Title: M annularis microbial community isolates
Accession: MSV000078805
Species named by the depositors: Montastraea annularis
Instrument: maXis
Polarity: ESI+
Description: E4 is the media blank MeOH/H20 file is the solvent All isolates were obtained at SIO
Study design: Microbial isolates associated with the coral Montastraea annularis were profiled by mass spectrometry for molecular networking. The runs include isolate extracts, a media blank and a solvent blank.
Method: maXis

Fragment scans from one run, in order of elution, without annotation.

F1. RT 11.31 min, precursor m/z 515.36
515.36 -- 100 | 513.42 -- 50 |
242.93 -- 48 | 515.43 -- 38 |
382.31 -- 36 | 341.20 -- 36 |
158.96 -- 33 | 184.89 -- 32 |
444.87 -- 32 | 513.35 -- 32 |
452.34 -- 31 | 124.27 -- 31 |
221.97 -- 31 | 364.83 -- 31 |
158.98 -- 30 | 380.09 -- 30 |
400.84 -- 30 | 513.20 -- 30

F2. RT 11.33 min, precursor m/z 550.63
550.63 -- 100 | 226.95 -- 28 |
548.83 -- 26 | 284.89 -- 23 |
311.29 -- 23 | 222.90 -- 23 |
404.80 -- 23 | 547.84 -- 23 |
437.81 -- 22 | 547.33 -- 22 |
182.85 -- 21 | 414.91 -- 21 |
550.74 -- 21 | 298.33 -- 20 |
483.24 -- 20 | 502.85 -- 20 |
97.50 -- 20 | 230.92 -- 19

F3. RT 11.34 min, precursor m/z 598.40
598.40 -- 100 | 226.95 -- 54 |
362.94 -- 44 | 563.37 -- 39 |
524.29 -- 35 | 562.35 -- 35 |
379.93 -- 34 | 515.83 -- 34 |
370.88 -- 33 | 465.21 -- 32 |
281.74 -- 31 | 330.92 -- 31 |
347.88 -- 31 | 244.93 -- 30 |
504.83 -- 30 | 593.28 -- 30 |
347.91 -- 28 | 328.94 -- 27

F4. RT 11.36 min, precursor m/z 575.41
573.40 -- 100 | 573.42 -- 87 |
575.40 -- 77 | 575.44 -- 61 |
354.91 -- 54 | 366.69 -- 53 |
373.01 -- 52 | 242.91 -- 49 |
247.12 -- 49 | 575.42 -- 49 |
207.68 -- 48 | 528.61 -- 47 |
507.14 -- 46 | 575.36 -- 46 |
136.92 -- 45 | 151.97 -- 45 |
262.87 -- 45 | 330.88 -- 45

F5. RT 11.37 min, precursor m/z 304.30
304.30 -- 100 | 97.94 -- 11 |
249.86 -- 9 | 129.98 -- 9 |
226.24 -- 9 | 238.88 -- 9 |
212.23 -- 8 | 301.62 -- 8 |
98.95 -- 8 | 284.03 -- 8 |
151.97 -- 8 | 304.16 -- 7 |
304.10 -- 7 | 193.50 -- 6 |
213.25 -- 5 | 304.39 -- 5 |
275.05 -- 5 | 268.71 -- 3

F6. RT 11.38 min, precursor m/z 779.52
779.51 -- 100 | 439.15 -- 76 |
398.88 -- 70 | 515.00 -- 62 |
777.56 -- 60 | 301.22 -- 58 |
158.96 -- 55 | 328.76 -- 54 |
557.23 -- 52 | 580.74 -- 52 |
685.77 -- 51 | 727.71 -- 51 |
723.77 -- 47 | 306.91 -- 46 |
533.27 -- 46 | 358.16 -- 45 |
692.82 -- 44 | 713.79 -- 44

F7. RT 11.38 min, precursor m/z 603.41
603.41 -- 100 | 601.55 -- 57 |
328.98 -- 49 | 194.88 -- 42 |
401.97 -- 41 | 501.35 -- 38 |
599.39 -- 38 | 601.47 -- 38 |
509.86 -- 37 | 533.84 -- 37 |
263.86 -- 36 | 104.75 -- 36 |
508.28 -- 33 | 540.35 -- 33 |
544.45 -- 33 | 601.43 -- 33 |
465.11 -- 32 | 226.95 -- 31

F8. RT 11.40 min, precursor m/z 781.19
781.18 -- 100 | 777.57 -- 27 |
779.51 -- 23 | 402.85 -- 22 |
161.02 -- 20 | 781.53 -- 20 |
129.99 -- 19 | 717.27 -- 19 |
543.84 -- 19 | 576.01 -- 19 |
670.82 -- 19 | 686.83 -- 19 |
781.59 -- 19 | 148.98 -- 18 |
551.76 -- 18 | 685.70 -- 18 |
278.18 -- 18 | 433.80 -- 18

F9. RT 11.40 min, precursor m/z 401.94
265.96 -- 100 | 132.99 -- 48 |
129.99 -- 47 | 184.89 -- 39 |
283.27 -- 37 | 307.16 -- 36 |
400.21 -- 36 | 400.30 -- 36 |
402.26 -- 34 | 226.96 -- 34 |
148.97 -- 31 | 240.92 -- 30 |
256.39 -- 29 | 311.30 -- 29 |
399.31 -- 29 | 161.25 -- 28 |
292.13 -- 28 | 163.11 -- 26

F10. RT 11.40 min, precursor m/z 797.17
797.16 -- 100 | 226.95 -- 30 |
437.88 -- 25 | 730.28 -- 24 |
665.26 -- 23 | 620.73 -- 22 |
267.17 -- 21 | 320.88 -- 20 |
539.80 -- 20 | 671.24 -- 20 |
685.42 -- 20 | 371.16 -- 19 |
728.83 -- 19 | 793.54 -- 18 |
793.64 -- 18 | 797.51 -- 18 |
796.96 -- 18 | 500.82 -- 18

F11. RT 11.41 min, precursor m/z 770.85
226.95 -- 100 | 362.92 -- 60 |
267.18 -- 57 | 430.92 -- 56 |
498.90 -- 49 | 295.98 -- 45 |
277.18 -- 44 | 272.51 -- 43 |
158.96 -- 43 | 766.62 -- 39 |
115.87 -- 38 | 452.81 -- 38 |
705.26 -- 38 | 501.30 -- 34 |
678.28 -- 34 | 674.77 -- 33 |
645.23 -- 32 | 113.98 -- 30

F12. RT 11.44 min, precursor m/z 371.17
371.16 -- 100 | 368.42 -- 62 |
369.43 -- 40 | 369.20 -- 31 |
300.89 -- 27 | 232.91 -- 25 |
333.23 -- 22 | 305.17 -- 22 |
369.25 -- 22 | 268.27 -- 21 |
369.33 -- 21 | 136.07 -- 20 |
175.95 -- 20 | 330.24 -- 20 |
358.11 -- 20 | 305.97 -- 19 |
327.38 -- 19 | 369.30 -- 18

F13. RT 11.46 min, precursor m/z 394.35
394.35 -- 100 | 158.97 -- 20 |
371.51 -- 16 | 265.96 -- 13 |
154.97 -- 12 | 180.99 -- 12 |
242.84 -- 12 | 343.33 -- 11 |
377.33 -- 11 | 135.10 -- 11 |
334.25 -- 11 | 134.10 -- 10 |
197.98 -- 10 | 394.22 -- 10 |
259.91 -- 10 | 340.39 -- 10 |
226.95 -- 9 | 323.26 -- 9

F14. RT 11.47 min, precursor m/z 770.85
226.95 -- 100 | 158.96 -- 58 |
430.92 -- 56 | 192.81 -- 55 |
467.80 -- 41 | 705.76 -- 40 |
767.49 -- 40 | 465.23 -- 38 |
488.87 -- 38 | 566.91 -- 38 |
541.76 -- 37 | 699.78 -- 37 |
681.76 -- 36 | 707.65 -- 36 |
498.90 -- 36 | 691.81 -- 35 |
703.23 -- 35 | 227.95 -- 34

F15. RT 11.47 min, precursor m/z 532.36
532.36 -- 100 | 529.36 -- 68 |
529.40 -- 59 | 467.16 -- 53 |
226.97 -- 48 | 381.16 -- 47 |
483.60 -- 46 | 182.73 -- 45 |
192.07 -- 45 | 226.95 -- 45 |
398.93 -- 45 | 512.42 -- 45 |
235.17 -- 44 | 498.30 -- 44 |
270.98 -- 43 | 437.90 -- 42 |
530.42 -- 42 | 396.85 -- 41

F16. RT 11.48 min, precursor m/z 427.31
226.95 -- 100 | 158.96 -- 30 |
427.30 -- 26 | 157.00 -- 18 |
223.95 -- 17 | 358.14 -- 15 |
381.39 -- 15 | 360.90 -- 15 |
371.16 -- 15 | 97.24 -- 15 |
353.08 -- 15 | 157.98 -- 14 |
387.17 -- 14 | 385.19 -- 14 |
232.90 -- 13 | 361.85 -- 13 |
289.90 -- 13 | 311.29 -- 12

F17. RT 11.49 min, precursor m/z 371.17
371.16 -- 100 | 369.43 -- 83 |
368.42 -- 81 | 369.30 -- 64 |
187.12 -- 43 | 142.90 -- 41 |
204.06 -- 35 | 211.83 -- 34 |
371.23 -- 34 | 186.09 -- 32 |
216.92 -- 32 | 371.26 -- 30 |
274.43 -- 29 | 156.17 -- 27 |
369.26 -- 27 | 175.95 -- 25 |
240.93 -- 21 | 263.13 -- 21

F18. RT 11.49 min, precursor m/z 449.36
449.35 -- 100 | 243.94 -- 52 |
449.39 -- 35 | 107.97 -- 30 |
449.19 -- 30 | 256.89 -- 26 |
335.89 -- 24 | 311.93 -- 23 |
226.98 -- 22 | 325.89 -- 22 |
381.31 -- 22 | 361.20 -- 21 |
129.99 -- 19 | 240.94 -- 19 |
152.25 -- 19 | 158.96 -- 19 |
447.33 -- 19 | 311.05 -- 18

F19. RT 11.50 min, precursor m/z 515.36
226.95 -- 100 | 515.35 -- 100 |
362.93 -- 75 | 243.94 -- 53 |
355.21 -- 34 | 515.29 -- 34 |
152.84 -- 34 | 242.93 -- 31 |
443.78 -- 31 | 513.42 -- 30 |
333.27 -- 29 | 116.06 -- 29 |
294.94 -- 29 | 110.86 -- 28 |
446.90 -- 28 | 158.96 -- 27 |
226.02 -- 27 | 313.02 -- 27

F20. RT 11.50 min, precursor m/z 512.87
510.35 -- 100 | 226.95 -- 76 |
158.96 -- 71 | 242.98 -- 64 |
510.84 -- 63 | 259.12 -- 62 |
198.96 -- 59 | 181.11 -- 56 |
397.75 -- 56 | 170.97 -- 55 |
482.29 -- 52 | 107.89 -- 51 |
511.32 -- 51 | 172.97 -- 49 |
371.17 -- 49 | 210.83 -- 48 |
242.93 -- 47 | 322.86 -- 47

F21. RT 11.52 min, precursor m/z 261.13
261.13 -- 100 | 141.90 -- 19 |
123.12 -- 17 | 259.14 -- 16 |
223.08 -- 16 | 247.11 -- 14 |
259.18 -- 13 | 259.22 -- 13 |
241.30 -- 13 | 259.11 -- 13 |
95.72 -- 11 | 149.17 -- 10

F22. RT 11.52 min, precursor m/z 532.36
529.40 -- 100 | 532.36 -- 83 |
245.10 -- 58 | 384.28 -- 43 |
158.97 -- 39 | 485.90 -- 37 |
176.04 -- 36 | 135.00 -- 34 |
429.14 -- 34 | 464.15 -- 34 |
226.96 -- 34 | 331.18 -- 34 |
396.84 -- 31 | 447.90 -- 31 |
487.32 -- 31 | 329.26 -- 30 |
511.37 -- 29 | 530.39 -- 29

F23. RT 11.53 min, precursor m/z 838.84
226.95 -- 100 | 362.93 -- 67 |
554.26 -- 42 | 413.86 -- 40 |
326.22 -- 39 | 389.92 -- 38 |
494.78 -- 36 | 774.75 -- 36 |
95.00 -- 35 | 548.75 -- 35 |
247.83 -- 34 | 764.43 -- 34 |
520.79 -- 33 | 554.90 -- 33 |
525.24 -- 32 | 158.96 -- 32 |
763.24 -- 32 | 746.19 -- 30

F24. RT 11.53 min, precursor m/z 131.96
130.16 -- 100 | 99.51 -- 34 |
105.95 -- 32 | 103.96 -- 30 |
131.96 -- 27

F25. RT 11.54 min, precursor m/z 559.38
559.38 -- 100 | 376.89 -- 45 |
226.95 -- 42 | 556.32 -- 40 |
250.88 -- 39 | 444.88 -- 38 |
557.44 -- 38 | 280.91 -- 37 |
317.93 -- 35 | 222.91 -- 34 |
289.93 -- 33 | 216.93 -- 32 |
501.38 -- 32 | 158.96 -- 31 |
231.10 -- 31 | 240.92 -- 30 |
286.91 -- 29 | 422.89 -- 29

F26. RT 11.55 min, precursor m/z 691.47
691.46 -- 100 | 586.80 -- 51 |
420.89 -- 48 | 352.90 -- 41 |
265.97 -- 36 | 285.88 -- 36 |
595.84 -- 35 | 230.47 -- 35 |
531.49 -- 35 | 623.78 -- 35 |
380.87 -- 34 | 484.86 -- 34 |
174.36 -- 33 | 216.92 -- 32 |
243.84 -- 32 | 437.83 -- 32 |
456.84 -- 32 | 515.88 -- 32

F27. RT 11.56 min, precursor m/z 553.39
553.39 -- 100 | 550.63 -- 91 |
265.98 -- 34 | 551.33 -- 34 |
313.18 -- 32 | 551.63 -- 28 |
221.27 -- 25 | 440.81 -- 22 |
550.72 -- 21 | 226.96 -- 21 |
246.19 -- 20 | 99.03 -- 17 |
349.92 -- 17 | 216.92 -- 16 |
299.35 -- 16 | 301.90 -- 16 |
314.20 -- 16 | 336.62 -- 16

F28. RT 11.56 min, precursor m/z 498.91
226.95 -- 100 | 362.93 -- 48 |
158.96 -- 37 | 497.33 -- 25 |
104.55 -- 21 | 498.80 -- 19 |
336.15 -- 18 | 458.33 -- 17 |
470.09 -- 17 | 436.86 -- 16 |
496.81 -- 16 | 363.90 -- 16 |
457.14 -- 16 | 466.32 -- 16 |
496.32 -- 15 | 267.14 -- 15 |
322.85 -- 14 | 467.31 -- 14

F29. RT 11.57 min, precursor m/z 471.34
471.33 -- 100 | 471.11 -- 64 |
265.97 -- 63 | 226.95 -- 60 |
469.32 -- 51 | 469.40 -- 36 |
184.88 -- 33 | 337.88 -- 32 |
135.00 -- 29 | 177.05 -- 29 |
469.39 -- 29 | 468.80 -- 27 |
450.90 -- 25 | 337.12 -- 24 |
129.99 -- 23 | 417.37 -- 23 |
197.98 -- 21 | 199.96 -- 21

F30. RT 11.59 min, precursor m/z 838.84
226.95 -- 100 | 567.88 -- 80 |
838.57 -- 59 | 759.86 -- 46 |
835.54 -- 45 | 181.43 -- 45 |
732.72 -- 43 | 154.71 -- 42 |
774.97 -- 42 | 608.72 -- 41 |
745.72 -- 39 | 746.38 -- 39 |
762.50 -- 38 | 744.88 -- 37 |
174.95 -- 36 | 362.93 -- 36 |
715.80 -- 36 | 458.85 -- 35

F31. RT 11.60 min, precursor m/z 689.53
226.95 -- 100 | 685.49 -- 83 |
301.19 -- 73 | 689.51 -- 71 |
505.87 -- 54 | 623.32 -- 54 |
158.04 -- 53 | 461.32 -- 49 |
597.83 -- 47 | 627.76 -- 46 |
265.97 -- 45 | 364.93 -- 45 |
547.47 -- 45 | 649.73 -- 43 |
484.90 -- 41 | 478.30 -- 40 |
686.95 -- 40 | 433.93 -- 39

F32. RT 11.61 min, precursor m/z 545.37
543.38 -- 100 | 545.37 -- 64 |
381.19 -- 43 | 376.35 -- 40 |
198.97 -- 38 | 118.98 -- 37 |
501.73 -- 37 | 412.24 -- 36 |
543.27 -- 36 | 250.11 -- 35 |
387.86 -- 35 | 321.85 -- 33 |
283.26 -- 32 | 109.04 -- 31 |
148.96 -- 31 | 342.85 -- 30 |
301.21 -- 29 | 309.99 -- 29

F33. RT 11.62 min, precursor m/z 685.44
639.81 -- 100 | 129.99 -- 93 |
455.34 -- 93 | 538.77 -- 91 |
450.83 -- 87 | 185.14 -- 85 |
197.98 -- 83 | 492.55 -- 83 |
683.43 -- 83 | 107.30 -- 81 |
226.95 -- 81 | 446.77 -- 81 |
641.84 -- 81 | 685.44 -- 80 |
106.95 -- 78 | 422.88 -- 78 |
329.25 -- 76 | 652.41 -- 76

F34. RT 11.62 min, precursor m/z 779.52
779.51 -- 100 | 243.16 -- 45 |
777.58 -- 43 | 504.79 -- 37 |
575.13 -- 32 | 390.25 -- 31 |
412.82 -- 31 | 713.53 -- 31 |
496.75 -- 31 | 158.97 -- 29 |
700.78 -- 29 | 641.40 -- 29 |
670.81 -- 29 | 682.77 -- 29 |
643.12 -- 28 | 641.03 -- 27 |
650.26 -- 27 | 660.74 -- 27

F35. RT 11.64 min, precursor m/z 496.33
226.95 -- 100 | 362.93 -- 52 |
158.97 -- 43 | 430.91 -- 34 |
294.94 -- 19 | 362.97 -- 19 |
430.95 -- 15 | 496.33 -- 15 |
188.17 -- 14 | 289.03 -- 14 |
356.93 -- 14 | 494.21 -- 14 |
126.58 -- 13 | 156.13 -- 13 |
456.15 -- 13 | 227.96 -- 12 |
192.36 -- 11 | 238.14 -- 11

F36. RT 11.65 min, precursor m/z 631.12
631.11 -- 100 | 226.95 -- 68 |
430.91 -- 58 | 362.93 -- 38 |
158.97 -- 36 | 607.76 -- 25 |
631.42 -- 25 | 497.85 -- 22 |
483.34 -- 22 | 412.76 -- 21 |
293.87 -- 21 | 338.85 -- 20 |
573.29 -- 20 | 568.87 -- 19 |
214.16 -- 18 | 133.57 -- 18 |
560.74 -- 18 | 629.40 -- 17

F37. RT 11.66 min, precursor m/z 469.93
265.96 -- 100 | 129.98 -- 45 |
266.96 -- 34 | 466.82 -- 33 |
291.29 -- 32 | 158.96 -- 29 |
207.02 -- 27 | 467.30 -- 26 |
304.98 -- 25 | 296.16 -- 23 |
172.12 -- 21 | 191.04 -- 21 |
199.00 -- 21 | 215.08 -- 21 |
395.31 -- 21 | 317.92 -- 20 |
226.95 -- 19 | 468.40 -- 19

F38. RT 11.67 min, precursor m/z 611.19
356.07 -- 100 | 355.07 -- 87 |
611.42 -- 87 | 299.06 -- 82 |
266.99 -- 81 | 239.09 -- 77 |
285.01 -- 63 | 510.83 -- 49 |
608.36 -- 47 | 241.10 -- 46 |
309.91 -- 46 | 468.73 -- 46 |
362.92 -- 45 | 607.29 -- 45 |
227.94 -- 44 | 565.84 -- 44 |
281.04 -- 43 | 418.77 -- 43

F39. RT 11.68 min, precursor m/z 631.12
631.11 -- 100 | 430.92 -- 25 |
158.96 -- 25 | 498.90 -- 17 |
362.93 -- 13 | 614.55 -- 13 |
409.25 -- 13 | 631.44 -- 13 |
506.80 -- 13 | 595.48 -- 12 |
356.85 -- 12 | 406.12 -- 12 |
191.63 -- 12 | 631.19 -- 12 |
439.14 -- 10 | 629.42 -- 10 |
371.15 -- 10 | 427.86 -- 10

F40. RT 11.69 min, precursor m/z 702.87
226.95 -- 100 | 430.91 -- 61 |
498.90 -- 38 | 362.93 -- 35 |
698.98 -- 28 | 700.49 -- 25 |
699.50 -- 23 | 401.95 -- 21 |
636.41 -- 21 | 699.95 -- 19 |
265.97 -- 19 | 351.90 -- 17 |
656.72 -- 17 | 460.31 -- 17 |
566.91 -- 16 | 588.76 -- 16 |
158.96 -- 16 | 151.30 -- 15

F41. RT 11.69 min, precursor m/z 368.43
368.42 -- 100 | 253.87 -- 10 |
302.88 -- 10 | 320.86 -- 10 |
153.20 -- 9 | 245.03 -- 9 |
283.27 -- 9 | 332.25 -- 7 |
318.34 -- 7 | 301.08 -- 6 |
366.24 -- 6 | 368.38 -- 6 |
256.90 -- 4 | 321.00 -- 4 |
321.68 -- 4 | 368.79 -- 2

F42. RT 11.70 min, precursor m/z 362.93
226.95 -- 100 | 158.96 -- 59 |
350.15 -- 18 | 104.55 -- 17 |
361.23 -- 16 | 240.90 -- 15 |
282.88 -- 15 | 139.46 -- 11 |
300.88 -- 11 | 222.75 -- 10 |
218.75 -- 9 | 363.26 -- 9 |
297.00 -- 7 | 361.16 -- 7 |
340.08 -- 6 | 159.12 -- 4 |
360.36 -- 4 | 159.03 -- 4

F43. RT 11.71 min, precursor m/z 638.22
226.95 -- 100 | 638.22 -- 89 |
634.10 -- 49 | 158.96 -- 49 |
635.12 -- 48 | 283.26 -- 46 |
297.20 -- 40 | 636.10 -- 39 |
363.93 -- 39 | 465.24 -- 37 |
241.15 -- 36 | 635.73 -- 36 |
430.90 -- 32 | 526.83 -- 32 |
171.07 -- 31 | 432.97 -- 31 |
284.28 -- 31 | 421.82 -- 31

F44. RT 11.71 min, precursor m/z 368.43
368.43 -- 100 | 270.95 -- 14 |
330.26 -- 13 | 340.19 -- 13 |
244.97 -- 13 | 329.18 -- 13 |
299.16 -- 11 | 323.30 -- 11 |
300.88 -- 11 | 230.66 -- 11 |
264.23 -- 10 | 368.14 -- 10 |
230.96 -- 10 | 352.20 -- 10 |
247.14 -- 10 | 328.04 -- 9 |
285.09 -- 9 | 366.13 -- 8

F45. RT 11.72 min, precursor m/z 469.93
265.96 -- 100 | 467.29 -- 33 |
172.12 -- 32 | 291.88 -- 32 |
158.97 -- 29 | 467.80 -- 29 |
470.32 -- 29 | 468.31 -- 28 |
435.52 -- 28 | 469.79 -- 27 |
312.08 -- 26 | 404.10 -- 26 |
226.95 -- 25 | 334.03 -- 24 |
418.36 -- 21 | 174.11 -- 21 |
288.03 -- 20 | 385.17 -- 18

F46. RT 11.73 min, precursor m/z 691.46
691.46 -- 100 | 226.95 -- 56 |
689.52 -- 40 | 150.60 -- 35 |
605.79 -- 34 | 420.91 -- 31 |
226.99 -- 30 | 340.47 -- 30 |
519.36 -- 30 | 557.88 -- 29 |
628.85 -- 29 | 424.80 -- 28 |
453.18 -- 28 | 618.82 -- 28 |
352.90 -- 26 | 553.82 -- 26 |
691.16 -- 26 | 469.91 -- 25

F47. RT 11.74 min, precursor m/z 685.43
158.97 -- 100 | 685.44 -- 58 |
683.44 -- 50 | 309.92 -- 46 |
387.90 -- 44 | 515.79 -- 43 |
526.81 -- 42 | 226.95 -- 39 |
264.69 -- 37 | 399.83 -- 37 |
444.30 -- 35 | 506.84 -- 35 |
685.54 -- 35 | 575.94 -- 34 |
173.15 -- 32 | 176.63 -- 32 |
225.05 -- 32 | 228.95 -- 32

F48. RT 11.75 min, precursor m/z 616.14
616.14 -- 100 | 611.72 -- 33 |
613.19 -- 32 | 348.91 -- 31 |
222.10 -- 26 | 613.20 -- 25 |
401.98 -- 23 | 613.32 -- 23 |
173.08 -- 22 | 419.10 -- 22 |
262.90 -- 21 | 320.95 -- 21 |
551.39 -- 21 | 372.12 -- 21 |
122.09 -- 20 | 126.98 -- 20 |
240.80 -- 20 | 197.97 -- 19

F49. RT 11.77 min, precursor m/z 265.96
129.99 -- 100 | 199.00 -- 37 |
197.98 -- 36 | 186.13 -- 33 |
207.11 -- 30 | 130.99 -- 29 |
254.87 -- 29 | 127.74 -- 26 |
108.15 -- 23 | 221.98 -- 22 |
231.85 -- 21 | 209.43 -- 20 |
224.16 -- 20 | 102.82 -- 20 |
224.14 -- 19 | 223.14 -- 14 |
266.06 -- 14 | 156.17 -- 10

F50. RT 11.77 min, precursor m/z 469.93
265.96 -- 100 | 146.46 -- 32 |
129.99 -- 30 | 230.11 -- 28 |
269.97 -- 27 | 172.10 -- 25 |
267.97 -- 25 | 406.82 -- 23 |
372.17 -- 22 | 403.13 -- 21 |
336.92 -- 20 | 467.29 -- 19 |
158.98 -- 19 | 272.10 -- 19 |
466.82 -- 19 | 467.24 -- 19 |
226.95 -- 18 | 162.50 -- 17

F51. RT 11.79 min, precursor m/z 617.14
226.95 -- 100 | 617.44 -- 87 |
582.36 -- 70 | 615.14 -- 70 |
505.86 -- 67 | 614.35 -- 64 |
158.97 -- 59 | 242.09 -- 58 |
309.27 -- 58 | 366.91 -- 57 |
583.74 -- 57 | 615.10 -- 57 |
614.37 -- 54 | 411.17 -- 53 |
531.23 -- 53 | 227.16 -- 51 |
312.88 -- 51 | 347.47 -- 51

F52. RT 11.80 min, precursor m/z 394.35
394.35 -- 100 | 174.13 -- 21 |
134.10 -- 20 | 346.03 -- 17 |
226.96 -- 16 | 242.92 -- 16 |
394.30 -- 16 | 377.29 -- 15 |
272.01 -- 15 | 322.25 -- 14 |
379.00 -- 13 | 329.26 -- 10 |
242.10 -- 6 | 176.34 -- 5

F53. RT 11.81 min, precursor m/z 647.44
647.43 -- 100 | 645.49 -- 52 |
386.22 -- 31 | 175.14 -- 30 |
466.84 -- 29 | 643.40 -- 29 |
226.96 -- 29 | 338.97 -- 29 |
446.90 -- 26 | 314.88 -- 25 |
430.90 -- 25 | 447.00 -- 24 |
594.84 -- 24 | 647.55 -- 24 |
373.99 -- 24 | 647.64 -- 24 |
240.92 -- 23 | 349.33 -- 23

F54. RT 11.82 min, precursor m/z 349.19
349.19 -- 100 | 265.98 -- 34 |
282.09 -- 33 | 330.22 -- 31 |
293.27 -- 28 | 349.32 -- 28 |
216.92 -- 27 | 346.25 -- 26 |
347.19 -- 25 | 115.38 -- 24 |
311.96 -- 5

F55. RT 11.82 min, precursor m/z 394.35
394.35 -- 100 | 394.38 -- 83 |
394.30 -- 77 | 139.04 -- 52 |
135.10 -- 50 | 152.35 -- 49 |
268.96 -- 47 | 308.90 -- 47 |
327.14 -- 44 | 322.26 -- 40 |
265.97 -- 39 | 134.09 -- 37 |
175.01 -- 37 | 262.87 -- 37 |
329.24 -- 37 | 334.00 -- 37 |
218.92 -- 36 | 362.49 -- 34

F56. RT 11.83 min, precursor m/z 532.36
530.41 -- 100 | 530.37 -- 77 |
529.41 -- 73 | 226.95 -- 62 |
496.83 -- 61 | 465.22 -- 57 |
532.38 -- 56 | 280.87 -- 54 |
430.31 -- 54 | 240.92 -- 47 |
398.83 -- 47 | 188.96 -- 45 |
327.00 -- 45 | 158.96 -- 43 |
243.94 -- 43 | 252.15 -- 43 |
242.92 -- 40 | 381.80 -- 40

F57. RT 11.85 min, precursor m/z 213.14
213.14 -- 100 | 166.57 -- 50 |
159.10 -- 42 | 157.08 -- 41 |
184.10 -- 39 | 106.07 -- 37 |
211.13 -- 35 | 170.09 -- 32 |
208.48 -- 12 | 182.08 -- 11 |
129.02 -- 6

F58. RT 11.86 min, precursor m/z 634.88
226.95 -- 100 | 430.92 -- 83 |
362.93 -- 64 | 633.11 -- 36 |
632.12 -- 33 | 158.97 -- 33 |
162.05 -- 28 | 553.81 -- 25 |
634.48 -- 23 | 330.90 -- 21 |
546.80 -- 21 | 632.49 -- 21 |
631.46 -- 20 | 214.15 -- 19 |
566.89 -- 19 | 574.74 -- 19 |
632.92 -- 19 | 526.83 -- 18

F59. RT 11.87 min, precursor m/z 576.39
576.39 -- 100 | 439.15 -- 88 |
573.40 -- 81 | 574.34 -- 70 |
158.53 -- 68 | 509.20 -- 68 |
240.93 -- 67 | 357.13 -- 63 |
203.43 -- 60 | 533.35 -- 57 |
362.92 -- 54 | 205.83 -- 53 |
285.33 -- 53 | 337.65 -- 53 |
576.32 -- 53 | 309.13 -- 52 |
507.14 -- 51 | 217.96 -- 49

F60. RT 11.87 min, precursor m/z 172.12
172.11 -- 100 | 132.67 -- 77 |
160.10 -- 74 | 131.08 -- 61 |
156.08 -- 59 | 128.96 -- 52 |
157.09 -- 52 | 159.09 -- 52 |
160.97 -- 51 | 130.06 -- 43 |
128.58 -- 41 | 158.09 -- 14
